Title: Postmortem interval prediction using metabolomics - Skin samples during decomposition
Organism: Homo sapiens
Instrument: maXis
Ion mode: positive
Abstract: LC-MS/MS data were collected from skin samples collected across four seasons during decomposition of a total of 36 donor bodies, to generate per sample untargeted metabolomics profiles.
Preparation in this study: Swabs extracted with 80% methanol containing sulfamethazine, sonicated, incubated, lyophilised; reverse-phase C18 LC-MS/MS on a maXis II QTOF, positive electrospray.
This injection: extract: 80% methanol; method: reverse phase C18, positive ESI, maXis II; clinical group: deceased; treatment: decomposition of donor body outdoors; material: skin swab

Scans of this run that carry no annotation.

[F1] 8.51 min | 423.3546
180.990 ... 1.00
405.353 ... 0.85
403.354 ... 0.76
219.172 ... 0.74
421.414 ... 0.52
327.271 ... 0.49
149.064 ... 0.49
193.192 ... 0.49
328.267 ... 0.47
325.255 ... 0.44

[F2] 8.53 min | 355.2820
355.285 ... 1.00
183.213 ... 0.27
135.116 ... 0.24
111.121 ... 0.19
283.249 ... 0.17
353.230 ... 0.17
185.164 ... 0.16
143.098 ... 0.15
337.336 ... 0.15
255.206 ... 0.14

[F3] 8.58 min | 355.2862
355.282 ... 1.00
139.152 ... 0.24
139.116 ... 0.19
335.324 ... 0.18
353.237 ... 0.15
153.148 ... 0.15
337.209 ... 0.14
124.877 ... 0.11
303.316 ... 0.09
121.094 ... 0.07

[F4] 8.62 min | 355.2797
355.275 ... 1.00
165.088 ... 0.14
222.053 ... 0.12
107.083 ... 0.12
313.287 ... 0.10
224.020 ... 0.09
262.202 ... 0.09
353.267 ... 0.08
268.066 ... 0.07
171.114 ... 0.06

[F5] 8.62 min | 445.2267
445.226 ... 1.00
443.315 ... 0.39
443.392 ... 0.25
407.430 ... 0.21
425.443 ... 0.21
180.141 ... 0.19
333.089 ... 0.19
165.090 ... 0.17
113.119 ... 0.17
124.118 ... 0.17

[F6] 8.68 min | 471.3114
471.310 ... 1.00
469.350 ... 0.12
455.348 ... 0.06
241.189 ... 0.06
307.208 ... 0.06
164.095 ... 0.06
282.217 ... 0.06
207.212 ... 0.05
302.295 ... 0.05
271.231 ... 0.05

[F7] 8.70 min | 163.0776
163.076 ... 1.00
105.034 ... 0.44

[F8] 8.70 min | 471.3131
471.314 ... 1.00
95.085 ... 0.15
111.119 ... 0.10
113.132 ... 0.09
427.318 ... 0.09
137.131 ... 0.08
469.394 ... 0.08
265.255 ... 0.08
328.218 ... 0.08
261.117 ... 0.08

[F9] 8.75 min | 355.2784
355.283 ... 1.00
335.178 ... 0.19
153.160 ... 0.18
169.182 ... 0.14
319.223 ... 0.14
183.212 ... 0.13
111.104 ... 0.13
215.113 ... 0.13
97.059 ... 0.12
242.220 ... 0.12

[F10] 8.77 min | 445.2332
443.331 ... 1.00
219.143 ... 0.32
407.420 ... 0.27
155.075 ... 0.20
231.194 ... 0.18
343.305 ... 0.18
163.144 ... 0.18
289.213 ... 0.17
443.193 ... 0.17
397.400 ... 0.16

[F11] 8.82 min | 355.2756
353.269 ... 1.00
310.282 ... 0.85
157.117 ... 0.75
252.235 ... 0.73
109.104 ... 0.72
165.112 ... 0.66
245.211 ... 0.66
285.139 ... 0.56
171.120 ... 0.49
211.870 ... 0.45

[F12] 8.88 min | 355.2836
355.280 ... 1.00
101.071 ... 0.19
169.157 ... 0.13
174.979 ... 0.12
222.042 ... 0.11
353.349 ... 0.10
353.243 ... 0.09
339.877 ... 0.09
201.164 ... 0.08
353.140 ... 0.08

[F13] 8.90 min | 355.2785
340.352 ... 1.00
279.200 ... 0.85
157.099 ... 0.68
298.299 ... 0.68
160.112 ... 0.61
297.225 ... 0.55
243.207 ... 0.54
269.140 ... 0.52
353.309 ... 0.47
171.117 ... 0.45

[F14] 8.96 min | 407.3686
407.373 ... 1.00
203.181 ... 0.89
161.130 ... 0.46
217.195 ... 0.42
175.073 ... 0.35
109.102 ... 0.32
187.107 ... 0.32
405.411 ... 0.32
391.380 ... 0.28
387.387 ... 0.28

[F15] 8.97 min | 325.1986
325.196 ... 1.00
323.194 ... 0.07
306.177 ... 0.06
279.906 ... 0.04
308.239 ... 0.03
149.125 ... 0.02

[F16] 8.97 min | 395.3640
395.364 ... 1.00
255.220 ... 0.25
93.072 ... 0.22
159.118 ... 0.20
145.094 ... 0.18
393.315 ... 0.18
377.323 ... 0.16
107.087 ... 0.15
152.153 ... 0.13
175.146 ... 0.13

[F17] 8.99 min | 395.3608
395.362 ... 1.00
393.344 ... 0.32
173.133 ... 0.31
249.263 ... 0.23
145.100 ... 0.22
201.119 ... 0.22
159.111 ... 0.22
337.045 ... 0.21
133.069 ... 0.18
337.086 ... 0.18

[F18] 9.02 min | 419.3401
153.057 ... 1.00
153.039 ... 0.62
137.129 ... 0.47
403.323 ... 0.37
417.310 ... 0.31
289.242 ... 0.28
293.221 ... 0.27
137.057 ... 0.26
368.371 ... 0.26
175.148 ... 0.25

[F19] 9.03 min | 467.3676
467.373 ... 1.00
465.340 ... 0.18
393.334 ... 0.12
427.356 ... 0.11
115.079 ... 0.10
85.065 ... 0.10
267.230 ... 0.09
242.187 ... 0.09
449.436 ... 0.08
89.059 ... 0.08

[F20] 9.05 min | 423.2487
180.993 ... 1.00
423.246 ... 0.58
198.998 ... 0.45
293.128 ... 0.42
180.975 ... 0.36
421.361 ... 0.35
407.375 ... 0.33
367.199 ... 0.30
421.337 ... 0.28
171.122 ... 0.28

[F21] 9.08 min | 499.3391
499.339 ... 1.00
479.362 ... 0.13
227.188 ... 0.09
128.156 ... 0.08
209.200 ... 0.08
301.158 ... 0.07
497.396 ... 0.07
239.113 ... 0.06
451.324 ... 0.06
377.312 ... 0.06

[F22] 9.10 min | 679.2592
365.137 ... 1.00
337.099 ... 0.51
366.132 ... 0.20
677.497 ... 0.09
130.166 ... 0.09
338.104 ... 0.08
243.095 ... 0.07
363.854 ... 0.06
217.087 ... 0.06
105.032 ... 0.05

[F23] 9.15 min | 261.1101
261.109 ... 1.00
121.058 ... 0.02

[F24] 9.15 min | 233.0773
233.074 ... 1.00
191.098 ... 0.11

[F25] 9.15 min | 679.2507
365.135 ... 1.00
337.097 ... 0.36
366.142 ... 0.08
367.127 ... 0.08
338.106 ... 0.07
243.086 ... 0.05
475.301 ... 0.05
364.987 ... 0.04
662.541 ... 0.04
335.246 ... 0.04

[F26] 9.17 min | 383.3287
163.141 ... 1.00
381.343 ... 0.91
161.112 ... 0.79
365.262 ... 0.69
85.080 ... 0.61
173.136 ... 0.58
381.278 ... 0.58
159.097 ... 0.56
95.091 ... 0.55
187.148 ... 0.54

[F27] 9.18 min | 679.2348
365.137 ... 1.00
337.101 ... 0.56
366.146 ... 0.24
338.106 ... 0.12
367.146 ... 0.12
677.523 ... 0.07
207.126 ... 0.06
295.997 ... 0.06
413.375 ... 0.05
423.274 ... 0.05

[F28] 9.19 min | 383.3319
383.329 ... 1.00
247.232 ... 0.23
381.316 ... 0.20
139.108 ... 0.19
203.053 ... 0.17
225.107 ... 0.16
85.084 ... 0.15
203.176 ... 0.15
235.226 ... 0.15
85.065 ... 0.15

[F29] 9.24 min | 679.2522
365.131 ... 1.00
337.103 ... 0.36
338.110 ... 0.20
366.126 ... 0.20
365.056 ... 0.10
677.517 ... 0.08
283.268 ... 0.08
290.210 ... 0.06
267.154 ... 0.06
263.251 ... 0.06

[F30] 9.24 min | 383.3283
383.324 ... 1.00
113.130 ... 0.10
183.178 ... 0.08
366.281 ... 0.08
145.091 ... 0.08
149.129 ... 0.08
109.103 ... 0.08
338.325 ... 0.07
367.260 ... 0.07
211.151 ... 0.07
